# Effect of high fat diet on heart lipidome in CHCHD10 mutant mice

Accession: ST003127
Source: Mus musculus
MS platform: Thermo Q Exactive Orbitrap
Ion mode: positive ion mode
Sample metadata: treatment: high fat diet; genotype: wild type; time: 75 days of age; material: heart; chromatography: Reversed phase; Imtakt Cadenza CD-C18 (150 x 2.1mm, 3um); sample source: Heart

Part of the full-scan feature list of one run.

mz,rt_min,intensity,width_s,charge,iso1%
315.142,2.01,5.9e5,7,-,-
306.081,2.01,5.6e5,6,-,-
599.548,2.01,5.5e5,12,1,39
525.285,2.01,5.4e5,7,-,-
295.047,2.01,4.9e5,6,-,-
264.143,2.01,4.8e5,7,-,-
682.087,2.01,4.2e5,6,-,-
310.176,2.01,3.0e5,12,-,-
253.032,2.01,2.8e5,5,-,-
833.013,2.01,2.8e5,6,-,-
551.131,2.01,2.8e5,6,-,-
416.084,2.01,2.8e5,3,-,-
400.157,2.03,4.4e6,8,1,16
276.180,2.03,2.9e6,8,1,18
575.124,2.03,2.6e6,9,1,24
585.288,2.03,9.6e5,7,1,27
608.384,2.03,7.9e5,9,1,34
401.114,2.03,5.0e5,13,-,-
629.314,2.03,5.0e5,7,-,-
644.131,2.03,3.6e5,6,-,-
453.209,2.05,3.4e6,7,1,24
476.306,2.05,2.8e6,7,1,20
497.235,2.05,2.3e6,7,1,22
520.332,2.05,1.8e6,8,1,29
541.262,2.05,1.6e6,7,1,28
564.358,2.05,1.1e6,8,1,30
300.277,2.05,6.8e5,12,-,-
652.411,2.05,3.4e5,9,-,-
393.209,2.05,2.9e5,7,-,-
427.108,2.05,2.9e5,9,-,-
365.157,2.07,3.9e6,7,1,17
409.183,2.07,3.7e6,7,1,19
432.280,2.07,2.9e6,8,1,21
388.253,2.07,2.8e6,8,1,20
443.082,2.07,1.1e6,9,1,20
371.227,2.07,7.7e5,6,1,16
415.253,2.07,4.5e5,7,-,-
305.157,2.07,3.0e5,7,-,-
349.183,2.07,2.9e5,7,-,-
344.227,2.08,2.4e6,7,1,16
321.131,2.08,2.1e6,7,1,11
277.104,2.08,1.2e6,7,-,-
300.201,2.08,1.1e6,8,1,10
283.175,2.08,5.7e5,8,-,-
258.170,2.08,4.9e5,8,1,10
260.185,2.10,8.2e5,8,1,15
327.201,2.10,5.7e5,8,-,-
304.211,2.12,4.5e6,8,1,16
298.096,2.12,9.7e5,8,1,15
361.139,2.14,4.8e5,9,1,17
317.093,2.16,3.7e5,8,1,14
359.103,2.18,1.2e6,8,1,14
646.400,2.18,7.3e5,8,1,30
690.426,2.18,4.7e5,8,1,30
602.374,2.20,1.0e6,7,1,35
286.201,2.20,3.9e5,9,1,18
623.303,2.20,3.6e5,8,1,27
301.105,2.20,3.0e5,7,-,-
558.348,2.22,1.1e6,8,1,30
514.322,2.22,9.7e5,7,1,24
310.201,2.22,5.2e5,8,1,23
330.227,2.22,4.6e5,7,1,17
579.277,2.22,4.0e5,8,1,27
535.251,2.22,3.5e5,8,1,28
470.296,2.24,6.8e5,8,1,23
533.325,2.24,4.1e5,8,1,35
491.225,2.24,3.3e5,7,1,25
426.269,2.26,3.6e5,7,1,24
462.267,2.26,2.8e5,8,1,24
718.458,2.28,4.0e5,8,1,40
288.217,2.28,3.8e5,7,1,17
615.403,2.28,3.8e5,8,1,26
630.405,2.30,1.2e6,7,1,29
674.431,2.30,7.3e5,7,1,31
542.353,2.32,1.6e6,7,1,28
586.379,2.32,1.5e6,7,1,31
563.282,2.32,4.6e5,6,1,30
607.308,2.32,3.9e5,7,1,31
332.243,2.34,4.5e6,10,1,19
498.327,2.34,1.1e6,7,1,28
454.301,2.34,7.2e5,7,1,24
410.274,2.34,3.7e5,10,1,20
519.256,2.34,3.3e5,7,1,29
353.232,2.40,3.7e5,12,1,28
409.198,2.44,2.9e5,13,1,28
399.144,2.50,5.7e5,68,-,-
358.258,2.52,2.3e6,11,1,22
314.232,2.56,4.3e5,12,1,19
316.248,2.69,7.5e5,9,1,18
583.254,3.20,1.2e6,10,1,34
342.263,3.24,1.3e6,8,1,18
368.279,3.26,1.7e6,9,1,35
414.214,3.28,1.2e6,9,1,14
435.332,3.28,7.5e5,8,-,-
789.466,3.28,6.7e5,6,-,-
768.537,3.30,4.4e6,7,1,40
751.510,3.30,1.9e6,7,1,39
394.269,3.30,1.7e6,9,1,34
329.004,3.30,1.2e6,7,-,-
434.312,3.30,5.4e5,7,-,-
398.241,3.30,5.1e5,11,-,-
331.001,3.30,4.8e5,6,-,-
291.192,3.30,3.0e5,8,-,-
773.492,3.32,6.4e5,7,-,-
491.395,3.32,6.3e5,9,-,-
505.411,3.32,6.2e5,7,1,31
852.630,3.32,5.8e5,7,-,-
327.008,3.33,1.4e6,8,-,-
356.279,3.33,5.4e5,5,-,-
412.305,3.39,6.4e6,11,1,23
570.316,3.43,4.4e5,10,1,49
344.279,3.46,6.4e6,8,1,21
432.237,3.46,5.6e6,8,1,27
453.167,3.46,2.0e6,10,1,28
502.315,3.46,7.4e5,8,1,34
372.319,3.46,5.5e5,78,-,-
459.248,3.46,5.1e5,8,-,-
546.280,3.46,4.2e5,7,1,34
281.138,3.46,3.5e5,8,-,-
474.284,3.46,3.5e5,7,1,32
473.264,3.46,3.0e5,10,1,29
488.300,3.48,4.8e5,8,1,29
516.331,3.48,4.6e5,10,1,44
583.254,3.54,3.2e6,12,1,38
301.284,3.54,2.9e5,10,1,25
343.295,3.56,5.4e5,9,1,22
302.214,3.62,3.2e5,10,1,20
438.321,3.64,5.0e5,23,1,23
288.253,3.68,1.5e6,9,1,17
425.148,3.74,4.8e5,9,1,22
387.193,3.76,1.8e6,9,1,20
432.251,3.76,9.9e5,9,1,20
488.313,3.76,3.7e5,7,1,27
304.299,3.94,3.3e5,10,1,24
430.274,3.98,2.9e6,10,1,30
416.337,4.00,3.6e5,9,1,30
368.279,4.05,8.9e5,9,1,23
493.374,4.13,9.9e5,9,1,31
392.254,4.15,1.3e6,9,1,25
396.310,4.17,6.7e6,9,1,25
583.255,4.27,9.7e5,10,1,37
478.321,4.31,1.9e6,10,1,36
570.282,4.31,1.7e6,10,1,31
542.324,4.39,5.9e5,10,1,34
484.363,4.39,3.1e5,11,1,26
638.330,4.43,3.2e5,10,1,32
464.337,4.43,3.0e5,10,1,35
361.273,4.45,2.1e6,10,1,25
621.303,4.45,1.6e6,10,1,35
643.285,4.45,8.2e5,10,1,34
280.263,4.45,6.7e5,9,1,20
603.293,4.45,6.3e5,10,1,33
298.274,4.45,4.5e5,10,1,22
437.374,4.49,5.2e5,9,1,31
546.283,4.49,3.2e5,9,1,28
422.326,4.49,3.0e5,17,1,28
337.273,4.58,3.3e5,10,1,22
490.352,4.62,4.3e5,10,1,31
468.308,4.68,3.8e5,10,1,31
468.368,4.72,7.6e5,9,1,32
518.324,4.74,9.6e5,12,1,28
288.253,4.76,2.8e6,9,1,20
310.235,4.76,8.1e5,9,1,18
396.310,4.78,3.9e6,10,1,25
466.352,4.80,5.5e5,23,1,29
371.326,4.90,3.2e5,11,-,-
565.270,4.95,3.0e5,11,1,36
531.269,4.95,3.0e5,7,-,-
337.273,4.97,1.2e6,8,1,22
509.287,4.97,4.5e5,7,1,29
494.323,4.98,1.5e6,9,1,30
472.341,4.98,5.9e5,8,1,28
468.308,5.00,2.0e6,8,1,24
710.278,5.00,4.2e5,9,1,33
550.328,5.00,3.6e5,6,-,-
675.299,5.00,3.2e5,7,1,38
624.466,5.00,3.0e5,7,1,18
606.294,5.02,3.5e6,7,1,34
460.362,5.02,6.3e5,9,1,29
652.291,5.02,3.9e5,9,1,30
1135.670,5.02,3.7e5,5,-,-
658.308,5.02,2.8e5,7,1,18
422.325,5.04,3.0e6,8,1,29
363.289,5.04,4.0e5,8,1,12
756.545,5.10,3.7e5,10,1,47
332.330,5.16,9.5e5,8,1,25
712.520,5.20,6.6e5,9,1,39
628.291,5.20,3.3e5,7,-,-
590.320,5.22,6.0e6,8,1,33
570.345,5.22,5.4e6,8,1,17
1087.669,5.22,3.5e6,6,1,57
606.294,5.22,3.0e6,6,1,35
1111.669,5.22,2.2e6,6,1,58
564.248,5.22,1.0e6,13,-,-
340.320,5.22,5.6e5,7,-,-
568.385,5.22,5.4e5,8,-,-
686.278,5.22,3.7e5,7,-,-
675.407,5.22,3.6e5,5,-,-
509.286,5.22,3.4e5,6,-,-
550.328,5.22,2.8e5,6,-,-
548.274,5.24,5.0e6,8,1,29
385.273,5.24,1.8e6,8,1,25
1069.623,5.24,1.4e6,5,1,68
1091.605,5.24,1.1e6,5,1,52
1051.576,5.24,8.6e5,7,1,54
1109.652,5.24,7.1e5,5,-,-
1073.557,5.24,4.3e5,6,1,29
596.333,5.26,2.0e6,8,1,44
668.493,5.26,8.9e5,7,1,33
267.171,5.26,6.8e5,8,-,-
570.256,5.26,6.6e5,9,1,35
368.292,5.26,3.3e5,6,-,-
985.682,5.26,3.2e5,6,-,-
651.298,5.28,3.6e5,9,-,-
874.784,5.28,3.1e5,6,-,-
613.326,5.30,2.9e5,6,-,-
624.466,5.32,7.5e5,8,1,41
486.379,5.32,7.2e5,9,1,29
318.300,5.32,3.0e5,8,-,-
494.323,5.34,4.5e6,13,1,26
516.306,5.34,5.4e5,10,-,-
474.358,5.34,5.2e5,5,-,-
412.341,5.34,3.0e5,8,-,-
1061.652,5.36,3.2e6,6,1,50
502.329,5.36,1.1e6,10,1,45
1085.652,5.36,8.1e5,9,1,68
961.684,5.36,7.6e5,7,1,71
386.325,5.36,7.0e5,9,-,-
662.279,5.36,6.3e5,6,-,-
604.291,5.36,6.2e5,8,-,-
1077.626,5.36,5.3e5,5,-,-
651.408,5.36,5.2e5,7,-,-
666.477,5.36,3.6e5,7,-,-
643.272,5.36,3.4e5,6,-,-
1063.669,5.38,3.4e6,7,1,48
1089.684,5.38,1.2e6,7,1,49
1067.604,5.38,8.0e5,8,1,82
627.298,5.38,6.9e5,10,-,-
512.335,5.38,5.5e5,8,-,-
539.313,5.38,3.6e5,7,-,-
868.511,5.38,3.5e5,6,-,-
1045.623,5.40,1.2e6,8,1,65
592.337,5.42,1.8e6,8,1,39
610.349,5.42,1.5e6,6,1,44
1021.622,5.42,1.2e6,5,1,50
608.310,5.42,1.0e6,7,1,29
366.336,5.42,7.6e5,6,1,30
1043.605,5.42,7.0e5,6,1,62
492.367,5.42,6.7e5,10,1,31
580.439,5.42,5.3e5,7,1,44
399.250,5.42,4.4e5,7,-,-
1051.576,5.42,4.0e5,3,-,-
482.324,5.42,3.4e5,7,-,-
1113.683,5.42,3.2e5,6,-,-
361.273,5.44,2.4e6,7,1,24
572.334,5.44,1.5e6,7,1,34
1027.576,5.44,6.5e5,5,1,55
540.249,5.44,6.0e5,8,1,25
1049.557,5.44,3.0e5,4,-,-
524.274,5.45,3.3e6,7,1,29
554.287,5.45,3.2e6,8,1,32
546.256,5.45,5.7e5,8,1,28
279.158,5.45,3.8e5,9,-,-
576.269,5.47,4.4e5,6,1,27
452.276,5.47,3.2e5,8,1,30
282.279,5.51,6.0e6,8,1,21
300.289,5.51,3.9e6,7,1,16
655.316,5.51,2.9e5,7,-,-
316.248,5.51,2.8e5,6,-,-
639.343,5.53,4.5e5,9,1,30
500.274,5.55,2.0e6,8,1,23
337.273,5.55,1.9e6,8,1,27
303.231,5.55,1.3e6,6,1,20
522.257,5.55,4.6e5,8,-,-
573.302,5.55,3.7e5,8,-,-
512.394,5.55,3.6e5,8,-,-
470.384,5.57,3.4e6,7,1,26
1039.670,5.57,2.6e6,6,1,71
528.308,5.57,2.5e6,7,1,37
430.352,5.57,1.0e6,11,1,32
1061.652,5.57,9.5e5,6,1,41
502.327,5.57,6.9e5,8,-,-
997.623,5.57,5.3e5,6,-,-
1019.605,5.57,5.0e5,5,1,49
548.334,5.57,4.8e5,8,1,41
412.341,5.57,4.7e5,11,1,21
598.348,5.57,4.3e5,7,-,-
593.300,5.57,3.5e5,9,-,-
516.249,5.57,3.1e5,6,-,-
586.349,5.59,1.3e6,8,1,41
550.289,5.59,3.7e5,7,-,-
450.357,5.61,3.3e6,9,1,30
508.339,5.61,5.9e5,7,1,40
295.226,5.61,4.6e5,13,-,-
482.324,5.63,1.6e6,8,1,23
530.287,5.63,1.1e6,7,1,31
284.331,5.65,3.9e6,8,1,21
569.302,5.65,7.1e5,7,-,-
786.599,5.67,1.4e6,4,1,50
876.799,5.67,1.1e6,13,1,51
902.815,5.67,8.9e5,14,1,61
810.599,5.67,8.4e5,6,-,-
477.380,5.67,8.1e5,5,-,-
788.614,5.67,7.2e5,8,1,52
758.568,5.67,6.8e5,5,-,-
874.784,5.67,6.7e5,14,-,-
900.799,5.67,6.4e5,14,1,66
875.787,5.67,6.2e5,5,-,-
376.259,5.67,6.1e5,5,-,-
393.286,5.67,5.6e5,6,-,-
904.829,5.67,5.2e5,23,1,59
850.784,5.67,4.6e5,8,1,36
848.769,5.67,4.3e5,11,-,-
760.583,5.67,4.2e5,7,-,-
268.104,5.67,3.6e5,5,-,-
330.336,5.67,3.0e5,8,1,24
897.729,5.67,2.9e5,17,1,52
584.311,5.69,6.2e5,8,1,33
581.308,5.69,5.2e5,8,1,20
599.318,5.69,3.8e5,8,1,32
592.337,5.71,1.6e6,7,1,34
298.346,5.71,7.9e5,7,1,15
608.310,5.71,5.8e5,8,1,31
758.028,5.71,3.5e5,7,-,-
562.350,5.73,2.5e6,7,1,31
480.298,5.73,4.4e5,7,-,-
339.289,5.75,2.3e6,8,1,23
596.370,5.75,1.1e6,8,1,40
533.284,5.75,8.9e5,7,1,28
511.303,5.75,6.1e5,8,1,29
456.368,5.75,4.2e5,12,1,24
645.333,5.75,3.8e5,10,1,37
800.572,5.75,2.8e5,8,1,43
494.383,5.77,5.5e5,8,1,27
496.400,5.77,3.3e5,7,1,37
556.303,5.77,3.1e5,7,1,31
664.429,5.77,2.8e5,7,1,30
467.277,5.81,1.1e6,7,1,22
485.287,5.81,1.0e6,8,1,24
313.273,5.81,9.9e5,7,1,18
507.269,5.81,8.7e5,7,1,27
508.339,5.81,6.8e5,8,1,27
515.383,5.81,6.4e5,7,1,31
595.317,5.81,5.6e5,10,1,30
449.266,5.81,4.9e5,7,1,35
756.546,5.81,4.8e5,7,1,47
529.251,5.81,2.9e5,7,-,-
302.305,5.83,3.1e6,8,1,20
284.294,5.83,7.6e5,8,1,20
356.352,5.83,3.6e5,7,1,21
712.519,5.85,8.2e5,7,1,40
402.357,5.87,6.5e5,8,-,-
504.308,5.87,6.5e5,8,1,34
403.362,5.87,3.0e5,6,-,-
528.308,5.89,4.3e6,8,1,30
550.290,5.89,9.4e5,8,1,29
572.272,5.89,2.9e5,6,1,31
412.341,5.91,7.9e5,7,1,27
476.373,5.93,2.8e6,7,1,33
342.336,5.93,9.7e5,7,1,20
668.493,5.93,7.8e5,8,1,39
518.321,5.95,3.0e6,7,1,27
270.315,5.95,2.5e6,8,1,18
534.295,5.95,9.1e5,7,-,-
450.357,5.97,4.0e6,11,1,33
297.242,5.97,3.2e5,10,1,30
256.299,5.99,1.1e6,8,1,21
624.467,5.99,7.6e5,8,1,40
319.224,5.99,3.5e5,10,1,25
621.332,5.99,3.1e5,10,1,37
475.296,5.99,3.0e5,7,1,36
594.352,6.01,7.9e5,9,1,39
732.545,6.01,2.8e5,8,1,34
610.370,6.03,6.5e5,8,1,31
491.292,6.03,5.0e5,6,1,29
368.352,6.05,2.5e6,7,1,25
438.357,6.05,6.3e5,8,1,29
360.362,6.05,5.2e5,7,1,20
580.441,6.07,6.7e5,7,1,29
417.336,6.07,2.9e5,5,-,-
551.381,6.09,1.8e6,7,1,27
629.314,6.09,8.4e5,7,-,-
664.295,6.09,4.7e5,6,-,-
568.359,6.09,2.9e5,6,-,-
560.310,6.11,6.9e6,8,1,30
612.324,6.11,6.6e5,6,-,-
645.288,6.11,2.9e5,5,-,-
558.295,6.11,2.8e5,6,-,-
1043.701,6.13,3.4e6,6,1,51
580.360,6.13,1.4e6,12,1,29
1065.683,6.13,1.3e6,6,1,53
399.357,6.13,5.1e5,7,-,-
570.456,6.13,4.9e5,18,-,-
606.307,6.13,4.2e5,7,-,-
642.312,6.13,3.8e5,6,-,-
536.415,6.13,3.2e5,8,-,-
1039.667,6.14,5.7e6,6,1,56
504.343,6.14,1.2e6,7,1,34
454.291,6.14,9.1e5,7,-,-
313.273,6.14,5.8e5,6,-,-
